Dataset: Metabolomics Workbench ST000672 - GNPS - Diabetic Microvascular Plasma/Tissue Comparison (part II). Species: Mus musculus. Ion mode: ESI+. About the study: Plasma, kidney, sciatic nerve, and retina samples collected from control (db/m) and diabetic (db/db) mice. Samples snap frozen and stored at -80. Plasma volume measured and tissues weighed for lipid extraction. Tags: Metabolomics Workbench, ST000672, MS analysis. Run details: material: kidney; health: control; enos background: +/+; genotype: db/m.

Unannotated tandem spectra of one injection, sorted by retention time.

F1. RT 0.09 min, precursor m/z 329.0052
major: 98.9853 329.0078
moderate: 174.9912 176.9902 250.9995 252.9922
minor: 80.9787 206.9948 247.0099 253.0001 255.1267 288.1734

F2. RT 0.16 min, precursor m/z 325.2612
major: 88.1092 325.2639
moderate: 208.1598 223.0969
minor: 84.0776 139.0047 180.1690 181.0460 220.9622 224.1272 238.1450 242.1377 242.1792 266.1727 280.9740 283.1714 308.1477 308.2433

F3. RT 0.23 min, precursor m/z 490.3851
major: 100.1093
moderate: 88.1082

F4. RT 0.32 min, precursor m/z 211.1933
major: 88.1091
minor: 91.0523 144.9892 147.0047 165.0412

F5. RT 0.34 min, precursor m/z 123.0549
major: 78.0321 80.0472
moderate: 53.0392 96.0424
minor: 106.0258

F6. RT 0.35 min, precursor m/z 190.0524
major: 190.0495
moderate: 105.0317 107.9661 109.0661 127.1114 128.1047 142.1192 155.1072 173.1189
minor: 98.0604 109.1044 128.8542 155.0949

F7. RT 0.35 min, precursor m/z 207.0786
major: 190.0533 207.0751
moderate: 80.9470 104.0590 104.9924 132.0506
minor: 77.0378 77.0465 105.0680 105.9984 119.0846

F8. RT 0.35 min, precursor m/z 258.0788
major: 216.9905
moderate: 258.0814
minor: 91.0545 93.9463 104.1075 175.0330 176.0397 176.0630 199.0385 205.0742 217.0708 223.1307 240.0649

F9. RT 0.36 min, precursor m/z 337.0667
major: 114.8938 245.1110 254.8539 293.0708 337.0648
moderate: 96.9205 112.8952 136.9378 173.0189 186.9961 202.0667 239.1252 243.0911 254.9742 255.0223 255.0579 255.0941 255.1131

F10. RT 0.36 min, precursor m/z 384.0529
major: 136.9386 218.9411 219.9461 285.9753 301.9501
moderate: 120.9666 137.9433 184.0686 202.9686 203.9750 284.9722 300.9459
minor: 121.9672 249.9511 286.0939 324.0938 367.1479

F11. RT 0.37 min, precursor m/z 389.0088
major: 248.9361
moderate: 208.9738 225.0509 307.0892 307.1402 331.0744
minor: 112.8958 136.9409 202.9700 206.9842 208.9973 232.9654 291.0586 291.0981 306.8957 307.0648 315.1168 371.1639

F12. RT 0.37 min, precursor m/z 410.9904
major: 112.8987 114.8927 136.9402 214.8597 270.8332 312.8462 313.1509 327.1262 328.9492 329.0015 329.0411 329.0765 329.1133 342.2225 351.1116
moderate: 247.0709 329.0977 351.0520
